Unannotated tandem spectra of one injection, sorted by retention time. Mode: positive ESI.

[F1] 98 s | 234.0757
Peak m/z|I(rel)
234.0754|999
206.0778|657
204.0636|170
179.0647|152
103.0252|99
205.0697|97
178.0578|90
217.0702|87
131.0245|85
207.0806|79

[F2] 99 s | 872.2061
Peak m/z|I(rel)
776.2076|999
872.2058|992
836.2308|529
778.2060|425
777.2134|286
838.2310|233
837.2327|215
812.1834|202
814.1820|195
779.2122|116

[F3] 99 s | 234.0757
Peak m/z|I(rel)
234.0758|999
206.0786|706
204.0636|177
205.0705|139
178.0569|124
179.0651|118
128.0249|92
131.0239|84
180.0626|80
207.0816|77

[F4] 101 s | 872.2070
Peak m/z|I(rel)
872.2057|999
776.2067|991
836.2318|517
778.2071|373
777.2120|364
837.2341|268
838.2279|263
812.1841|227
814.1867|210
779.2093|136

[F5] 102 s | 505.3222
Peak m/z|I(rel)
505.3226|999
195.0806|982
223.0781|954
236.1104|807
392.2336|659
308.1728|537
292.1769|471
447.2791|461
459.3161|397
250.1254|321

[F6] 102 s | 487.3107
Peak m/z|I(rel)
487.3104|999
374.2220|576
207.0811|274
223.0773|238
331.1894|236
336.1693|210
218.0996|155
375.2258|144
132.0765|116
320.1743|112

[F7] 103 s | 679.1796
Peak m/z|I(rel)
201.0515|999
184.0230|740
401.0890|604
621.1364|555
585.1588|499
623.1349|472
357.0944|435
121.0747|366
383.0763|362
385.0913|326

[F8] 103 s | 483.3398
Peak m/z|I(rel)
198.1305|999
132.0767|829
180.1185|794
265.2144|662
311.2224|624
449.3323|580
293.2101|400
86.0648|380
336.2441|277
374.2230|263

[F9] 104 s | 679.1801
Peak m/z|I(rel)
201.0515|999
184.0234|901
585.1592|698
621.1357|665
401.0877|579
623.1332|569
121.0753|532
357.0945|403
157.0556|395
383.0771|370

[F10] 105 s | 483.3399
Peak m/z|I(rel)
198.1304|999
132.0770|858
180.1183|786
311.2226|704
265.2142|688
449.3331|495
86.0652|425
293.2107|396
336.2459|267
374.2227|227

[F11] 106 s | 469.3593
Peak m/z|I(rel)
132.0767|999
170.1330|995
86.0649|330
282.1940|127
100.0824|107
133.0798|87
254.1976|79
139.0871|75
171.1367|75
268.1773|65

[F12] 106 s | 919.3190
Peak m/z|I(rel)
100.0828|999
919.3182|336
883.3444|331
884.3462|168
885.3431|152
134.0714|88
198.0399|79
101.0855|68
319.1914|62
886.3430|60

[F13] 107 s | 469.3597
Peak m/z|I(rel)
170.1329|999
132.0772|881
86.0653|334
282.1948|134
171.1364|116
268.1765|111
139.0869|72
133.0803|65
254.1978|65
100.0830|64

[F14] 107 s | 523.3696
Peak m/z|I(rel)
523.3694|999
322.1890|541
241.1262|468
209.0976|424
354.2170|245
323.1926|89
238.1254|56
210.1009|51
355.2213|42
242.1305|37

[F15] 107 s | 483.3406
Peak m/z|I(rel)
132.0770|999
198.1305|961
311.2220|685
265.2141|651
180.1184|638
449.3321|544
86.0652|440
293.2108|433
336.2448|231
170.1328|211

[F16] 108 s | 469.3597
Peak m/z|I(rel)
170.1331|999
132.0769|975
86.0651|432
282.1955|143
171.1362|115
139.0885|90
268.1778|87
254.1977|77
133.0798|66
114.0638|47

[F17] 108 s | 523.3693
Peak m/z|I(rel)
523.3690|999
322.1891|638
241.1261|496
209.0975|489
354.2162|281
323.1918|102
238.1264|90
242.1301|60
521.3518|58
210.1011|57

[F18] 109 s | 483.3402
Peak m/z|I(rel)
132.0767|999
198.1301|846
180.1181|670
311.2227|629
265.2139|547
449.3326|506
86.0650|498
293.2103|365
170.1331|258
336.2445|215

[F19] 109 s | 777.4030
Peak m/z|I(rel)
164.0856|999
487.2347|723
586.3041|666
192.0826|525
220.0800|365
587.3108|270
296.1318|266
777.4044|252
445.2226|251
391.1741|235

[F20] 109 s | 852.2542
Peak m/z|I(rel)
852.2561|999
850.2444|864
790.2237|769
792.2338|736
793.2383|313
791.2266|279
794.2346|231
756.2617|149
795.2344|88
424.0888|86

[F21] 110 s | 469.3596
Peak m/z|I(rel)
170.1326|999
132.0769|961
86.0653|425
282.1933|136
133.0793|99
171.1353|94
268.1768|84
139.0872|75
254.1982|66
114.0651|66

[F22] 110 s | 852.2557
Peak m/z|I(rel)
852.2554|999
850.2451|895
792.2322|786
790.2244|726
791.2267|306
793.2361|300
794.2361|298
756.2607|192
424.0905|113
795.2381|107

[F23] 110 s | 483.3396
Peak m/z|I(rel)
132.0768|999
198.1304|885
180.1181|733
311.2222|603
265.2143|489
449.3317|447
86.0650|440
293.2102|344
336.2438|202
170.1331|194

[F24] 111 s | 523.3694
Peak m/z|I(rel)
523.3689|999
322.1894|641
209.0970|510
241.1263|509
354.2157|229
238.1263|130
323.1919|121
521.3485|85
242.1289|84
521.3060|74

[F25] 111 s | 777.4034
Peak m/z|I(rel)
164.0857|999
487.2347|802
586.3041|781
192.0830|603
220.0805|467
777.4029|359
587.3087|353
296.1306|301
445.2226|249
488.2382|209

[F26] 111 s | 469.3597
Peak m/z|I(rel)
132.0771|999
170.1331|866
86.0653|501
139.0874|109
171.1367|104
282.1941|93
268.1776|87
254.1961|78
133.0804|77
100.0829|52

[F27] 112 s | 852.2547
Peak m/z|I(rel)
852.2557|999
850.2457|874
790.2237|769
792.2322|737
791.2271|297
793.2347|264
794.2335|245
756.2619|149
424.0917|106
795.2378|82

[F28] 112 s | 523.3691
Peak m/z|I(rel)
523.3688|999
322.1889|608
241.1261|439
209.0977|417
354.2158|214
521.3082|92
323.1919|79
238.1254|72
242.1282|60
210.0998|59

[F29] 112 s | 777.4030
Peak m/z|I(rel)
164.0857|999
586.3059|768
487.2347|703
192.0834|640
220.0804|431
296.1305|351
777.4007|345
587.3067|301
488.2357|263
431.2048|226

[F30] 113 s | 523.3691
Peak m/z|I(rel)
523.3686|999
322.1888|613
209.0977|544
241.1257|514
354.2164|249
323.1922|106
521.3054|85
210.1015|67
242.1302|66
238.1254|63

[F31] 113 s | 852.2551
Peak m/z|I(rel)
852.2550|999
850.2458|898
790.2236|764
792.2326|706
793.2330|322
791.2275|293
794.2352|238
756.2645|129
424.0897|120
795.2405|72

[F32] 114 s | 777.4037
Peak m/z|I(rel)
164.0854|999
586.3063|670
487.2354|626
192.0833|551
220.0803|473
587.3080|294
777.4033|283
431.2070|225
296.1316|215
488.2390|196

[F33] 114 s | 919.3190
Peak m/z|I(rel)
100.0829|999
882.2713|394
919.3159|316
467.1396|302
883.3376|283
883.2791|190
407.1176|182
884.2704|181
438.1082|169
885.3374|160

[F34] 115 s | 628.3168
Peak m/z|I(rel)
216.0851|999
217.0882|142
244.1186|132
234.0971|85
226.0852|80
413.2170|65
282.1151|42
111.0528|39
206.1004|38
209.0571|37

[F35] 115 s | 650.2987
Peak m/z|I(rel)
650.2993|999
438.1080|14
611.1069|14
440.1016|10
390.1415|10
648.3900|9
544.2269|8
621.2397|8
435.1941|7
609.1094|7

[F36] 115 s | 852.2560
Peak m/z|I(rel)
852.2551|999
850.2450|908
790.2248|730
792.2338|708
791.2249|312
793.2354|262
794.2377|228
756.2637|124
795.2380|109
424.0887|93

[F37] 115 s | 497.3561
Peak m/z|I(rel)
132.0769|999
86.0652|420
170.1331|388
196.1143|337
168.1171|212
139.0878|183
198.1307|175
494.3056|157
309.2084|149
211.0771|136

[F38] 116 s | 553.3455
Peak m/z|I(rel)
320.1724|999
377.1973|387
321.1766|206
550.3905|186
274.1659|172
461.2976|164
220.1146|120
236.1070|89
405.2766|86
433.2635|81

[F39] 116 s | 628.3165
Peak m/z|I(rel)
216.0850|999
244.1185|157
217.0883|151
234.0971|89
226.0847|86
413.2154|72
206.0996|56
282.1154|45
209.0570|45
134.0714|43

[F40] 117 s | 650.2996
Peak m/z|I(rel)
650.2987|999
440.1036|12
390.1399|11
611.1081|10
438.1067|8
334.1292|7
544.2209|7
435.1972|6
594.2660|6

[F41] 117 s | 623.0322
Peak m/z|I(rel)
623.0317|999
540.0044|876
216.0850|806
477.9856|327
558.0142|257
475.9895|183
393.9643|177
455.9838|155
244.1186|135
413.9708|106

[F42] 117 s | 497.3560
Peak m/z|I(rel)
132.0763|999
196.1151|404
168.1171|393
86.0654|384
494.3034|348
225.0937|281
139.0877|255
281.2110|215
170.1335|204
211.0765|202

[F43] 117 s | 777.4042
Peak m/z|I(rel)
164.0862|999
586.3066|587
192.0834|431
220.0804|362
445.2216|331
587.3099|281
777.4060|278
501.2516|266
487.2306|238
391.1726|178

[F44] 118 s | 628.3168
Peak m/z|I(rel)
216.0851|999
244.1186|151
217.0885|150
226.0848|94
234.0973|91
413.2157|81
206.0997|52
282.1151|52
134.0719|46
209.0570|45

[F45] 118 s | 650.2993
Peak m/z|I(rel)
650.2990|999
390.1407|12
440.1060|11
544.2185|9
611.1072|8
343.1331|8
523.1963|8
435.2012|6
594.2715|6
334.1279|6

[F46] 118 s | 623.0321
Peak m/z|I(rel)
216.0850|999
623.0312|922
540.0042|760
477.9855|274
558.0155|253
244.1189|161
475.9916|154
393.9649|148
455.9832|139
226.0853|103

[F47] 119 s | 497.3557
Peak m/z|I(rel)
132.0772|999
225.0928|425
494.3074|371
86.0653|321
168.1174|302
196.1143|268
495.3093|265
139.0882|230
211.0768|228
309.2054|216

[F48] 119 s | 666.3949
Peak m/z|I(rel)
666.3942|999
664.4143|844
620.3887|377
262.1259|202
593.3381|183
356.1600|164
362.1842|158
243.0693|146
324.1335|146
621.3878|135

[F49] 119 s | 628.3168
Peak m/z|I(rel)
216.0851|999
217.0884|150
244.1188|146
226.0851|96
234.0970|81
413.2154|76
206.0997|57
282.1154|56
209.0574|48
134.0717|43

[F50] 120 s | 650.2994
Peak m/z|I(rel)
650.2986|999
390.1387|11
440.1024|9
544.2166|8
523.1946|6
334.1258|6
332.0966|5

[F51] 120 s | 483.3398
Peak m/z|I(rel)
132.0767|999
86.0651|322
198.1303|154
170.1328|145
139.0871|134
268.1772|119
133.0796|100
240.1806|85
286.1884|68
311.2210|61

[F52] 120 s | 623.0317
Peak m/z|I(rel)
623.0318|999
540.0038|822
216.0851|731
477.9859|323
558.0155|266
475.9903|164
393.9642|164
455.9838|163
415.9663|126
413.9711|112

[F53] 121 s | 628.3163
Peak m/z|I(rel)
216.0851|999
244.1186|160
217.0885|151
226.0850|92
234.0969|89
413.2154|74
206.1000|55
209.0568|52
282.1148|51
134.0719|45

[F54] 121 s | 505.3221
Peak m/z|I(rel)
195.0805|999
459.3149|620
308.1722|541
505.3216|532
464.2938|220
460.3181|185
196.0841|109
309.1757|93
465.2965|57
223.1136|52

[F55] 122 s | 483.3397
Peak m/z|I(rel)
132.0767|999
86.0650|306
139.0876|164
170.1333|133
198.1303|108
268.1787|98
133.0802|88
240.1815|87
286.1884|65
109.0729|37

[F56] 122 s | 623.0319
Peak m/z|I(rel)
623.0315|999
540.0040|852
216.0847|496
477.9856|317
558.0154|266
475.9898|166
455.9829|161
393.9637|158
415.9662|115
413.9714|112

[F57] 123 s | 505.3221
Peak m/z|I(rel)
195.0806|999
459.3152|569
308.1724|524
505.3215|472
464.2942|202
460.3188|152
196.0840|106
309.1762|93
363.2057|66
395.2332|59

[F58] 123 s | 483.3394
Peak m/z|I(rel)
132.0768|999
86.0651|298
139.0875|150
268.1764|116
170.1332|110
198.1302|93
133.0803|81
240.1810|78
286.1895|66
109.0735|34

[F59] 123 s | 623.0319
Peak m/z|I(rel)
623.0316|999
540.0044|819
216.0849|599
477.9854|307
558.0151|268
475.9904|182
455.9821|152
393.9635|149
413.9701|128
415.9678|120

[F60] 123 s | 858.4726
Peak m/z|I(rel)
156.0795|999
383.2831|859
256.1766|445
213.1423|336
128.0816|302
476.1800|237
858.4739|237
243.1554|235
384.2871|217
116.0435|190

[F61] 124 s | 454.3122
Peak m/z|I(rel)
132.0766|999
86.0653|523
298.1890|202
270.1929|107
316.1995|100
133.0802|93
121.0742|74
454.3102|52
198.0422|45
139.0884|44

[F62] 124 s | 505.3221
Peak m/z|I(rel)
195.0807|999
459.3151|585
308.1727|519
505.3221|475
464.2941|204
460.3181|172
196.0842|114
363.2067|107
309.1758|91
395.2342|84

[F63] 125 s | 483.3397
Peak m/z|I(rel)
132.0769|999
86.0650|300
139.0877|159
268.1774|113
170.1327|102
240.1804|81
198.1307|74
133.0801|68
286.1885|63
109.0732|40

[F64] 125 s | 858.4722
Peak m/z|I(rel)
156.0797|999
383.2832|886
256.1769|508
213.1423|387
128.0817|301
476.1813|265
116.0437|228
858.4669|216
384.2864|205
243.1553|205

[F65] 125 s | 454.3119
Peak m/z|I(rel)
132.0768|999
86.0649|548
298.1895|202
270.1939|127
316.2024|109
133.0809|101
299.1930|56
139.0873|55
121.0758|52
182.1335|42

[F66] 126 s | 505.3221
Peak m/z|I(rel)
195.0806|999
459.3148|550
308.1724|489
505.3215|486
464.2936|198
460.3179|174
363.2068|131
196.0844|108
476.2937|100
395.2339|97

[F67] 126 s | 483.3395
Peak m/z|I(rel)
132.0768|999
86.0649|302
139.0874|154
268.1776|116
170.1331|87
240.1804|83
198.1301|78
133.0801|75
286.1885|68
109.0729|43

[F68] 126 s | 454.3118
Peak m/z|I(rel)
132.0767|999
86.0649|529
298.1890|139
316.2010|94
133.0812|69
270.1940|65
139.0874|61
121.0736|49
87.0680|39
436.2997|34

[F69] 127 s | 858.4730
Peak m/z|I(rel)
156.0794|999
383.2835|948
256.1765|442
213.1422|364
128.0807|352
476.1807|261
384.2881|249
116.0430|245
822.2518|222
243.1557|220

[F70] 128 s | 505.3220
Peak m/z|I(rel)
195.0806|999
459.3150|567
308.1724|518
505.3214|486
464.2937|204
460.3187|174
363.2064|117
196.0842|108
309.1758|94
476.2943|92

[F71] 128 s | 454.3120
Peak m/z|I(rel)
132.0766|999
86.0651|648
298.1902|207
270.1941|116
316.2010|98
133.0807|70
299.1927|50
139.0876|48
121.0738|40
436.3015|35

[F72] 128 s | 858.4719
Peak m/z|I(rel)
156.0793|999
383.2836|856
822.2498|547
128.0819|360
256.1771|327
213.1423|311
116.0433|263
603.2841|248
824.2532|239
384.2855|210

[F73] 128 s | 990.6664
Peak m/z|I(rel)
505.3218|999
508.3216|605
506.3250|295
509.3256|152
459.3156|66
507.3275|51
308.1727|37
476.2946|31
464.2965|29
510.3275|24

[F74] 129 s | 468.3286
Peak m/z|I(rel)
132.0770|999
86.0652|579
312.2056|268
170.1338|255
284.2102|165
121.0739|118
198.0402|110
313.2131|109
148.0909|93
382.2461|82

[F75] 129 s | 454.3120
Peak m/z|I(rel)
132.0766|999
86.0650|578
298.1896|193
270.1941|92
316.2008|86
133.0805|77
139.0877|54
121.0745|50
299.1918|43
87.0677|35

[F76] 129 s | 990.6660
Peak m/z|I(rel)
505.3217|999
508.3215|640
506.3251|297
509.3250|153
459.3145|73
507.3269|55
308.1729|38
476.2955|32
464.2940|30
510.3288|24

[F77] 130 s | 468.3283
Peak m/z|I(rel)
132.0772|999
86.0650|624
312.2051|291
170.1330|218
284.2098|135
198.0391|107
199.1132|85
313.2096|73
252.1824|70
330.2206|67

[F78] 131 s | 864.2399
Peak m/z|I(rel)
214.0364|999
196.0241|920
126.0653|685
591.0782|580
171.9856|553
804.2178|516
367.0333|491
186.0931|427
806.2169|425
580.1767|422

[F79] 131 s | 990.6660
Peak m/z|I(rel)
505.3219|999
508.3219|582
506.3254|301
509.3255|148
459.3149|66
507.3267|49
464.2939|29
476.2946|27
308.1722|27
510.3282|21

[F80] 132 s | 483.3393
Peak m/z|I(rel)
132.0769|999
86.0650|327
139.0875|165
268.1772|119
240.1808|85
133.0800|77
198.1304|67
286.1894|65
109.0731|52
170.1328|32

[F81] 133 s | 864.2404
Peak m/z|I(rel)
214.0362|999
196.0241|926
126.0653|705
591.0779|622
171.9856|545
367.0343|544
804.2170|538
806.2155|447
593.0757|436
768.2407|433

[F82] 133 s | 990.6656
Peak m/z|I(rel)
505.3222|999
508.3215|435
506.3254|296
509.3243|110
459.3151|72
507.3256|51
464.2945|31
308.1736|31
476.2944|23
460.3182|20

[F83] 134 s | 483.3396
Peak m/z|I(rel)
132.0769|999
86.0651|304
139.0875|170
268.1775|112
240.1806|86
198.1306|76
133.0801|75
286.1890|64
109.0730|50
329.2340|33

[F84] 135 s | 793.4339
Peak m/z|I(rel)
164.0855|999
192.0829|667
220.0802|657
600.3207|640
501.2505|553
445.2217|477
602.3350|449
791.4184|340
793.4329|332
503.2650|291

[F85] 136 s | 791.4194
Peak m/z|I(rel)
164.0856|999
600.3210|768
501.2503|668
192.0830|645
220.0803|608
445.2222|587
791.4186|432
602.3339|349
601.3236|298
391.1732|241

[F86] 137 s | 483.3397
Peak m/z|I(rel)
132.0768|999
86.0651|282
139.0874|167
268.1777|129
240.1810|92
198.1304|82
133.0805|76
286.1894|71
109.0733|52
155.0841|32

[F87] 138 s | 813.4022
Peak m/z|I(rel)
813.4016|999
415.1796|181
415.6806|100
416.1808|38
423.1661|24
416.6811|14
810.8909|11
810.3922|10
199.1259|9
811.3962|9

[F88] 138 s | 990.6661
Peak m/z|I(rel)
505.3218|999
506.3250|316
508.3220|212
459.3158|74
509.3250|56
507.3271|55
464.2957|30
308.1724|27
503.3430|22
510.3334|21

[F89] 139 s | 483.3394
Peak m/z|I(rel)
132.0769|999
86.0651|280
139.0875|165
268.1777|129
240.1806|91
198.1306|83
133.0803|80
286.1895|76
109.0734|46
329.2339|39

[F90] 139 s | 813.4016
Peak m/z|I(rel)
813.4021|999
415.1798|193
415.6815|99
416.1821|42
423.1670|25
810.8937|13
416.6812|13
810.3900|12
423.6689|10
121.0383|9

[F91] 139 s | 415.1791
Peak m/z|I(rel)
415.1797|999
121.0385|572
379.1032|53
122.0416|48
304.0875|47
164.0852|41
340.1207|40
161.0375|35
331.1145|30
347.1328|26

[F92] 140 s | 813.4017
Peak m/z|I(rel)
813.4016|999
415.1794|196
415.6806|97
416.1816|36
423.1659|26
810.3931|12
810.8948|10
416.6808|10
121.0384|8
423.6669|8

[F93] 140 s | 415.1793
Peak m/z|I(rel)
415.1791|999
121.0384|473
379.1055|56
340.1182|51
164.0851|47
122.0414|41
395.1659|32
304.0851|32
161.0381|30
394.6627|26

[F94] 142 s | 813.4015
Peak m/z|I(rel)
813.4015|999
415.1792|188
415.6805|95
416.1809|34
423.1665|23
810.8924|12
416.6816|11
810.3918|11
811.3936|9
423.6675|8

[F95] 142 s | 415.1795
Peak m/z|I(rel)
415.1792|999
121.0382|541
379.1028|59
340.1190|51
164.0856|45
394.6655|43
122.0423|37
161.0379|31
326.0847|26
347.1305|24

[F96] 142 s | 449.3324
Peak m/z|I(rel)
198.1303|999
180.1183|758
265.2140|502
311.2212|427
132.0770|311
86.0651|236
293.2098|215
336.2446|155
449.3305|153
199.1349|133

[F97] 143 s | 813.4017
Peak m/z|I(rel)
813.4010|999
415.1793|179
415.6808|104
416.1813|43
423.1659|20
810.8922|13
416.6827|12
810.3933|10
121.0382|10
417.1772|8

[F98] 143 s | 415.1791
Peak m/z|I(rel)
415.1789|999
121.0384|442
379.1037|67
340.1185|45
122.0418|42
164.0854|41
161.0382|37
304.0875|32
347.1323|25
395.1646|25

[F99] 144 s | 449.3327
Peak m/z|I(rel)
198.1307|999
180.1181|788
265.2142|555
311.2230|419
132.0771|321
86.0650|288
293.2108|194
336.2423|158
449.3306|155
199.1329|127

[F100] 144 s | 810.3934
Peak m/z|I(rel)
415.1793|999
415.6815|433
416.1810|179
810.3916|128
416.6820|53
417.1781|32
369.2661|28
199.1266|24
126.0661|20
424.1847|17

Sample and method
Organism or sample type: Moorena bouillonii
Acquired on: impact HD
Sample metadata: setting: Paracel Islands; material: cyanobacterial biomass; shrimp association: shrimp; extract: dichloromethane-methanol (2:1); latitude and longitude as deposited: 16.85 N, 112.35 E
Title: Moorena bouillonii extracts
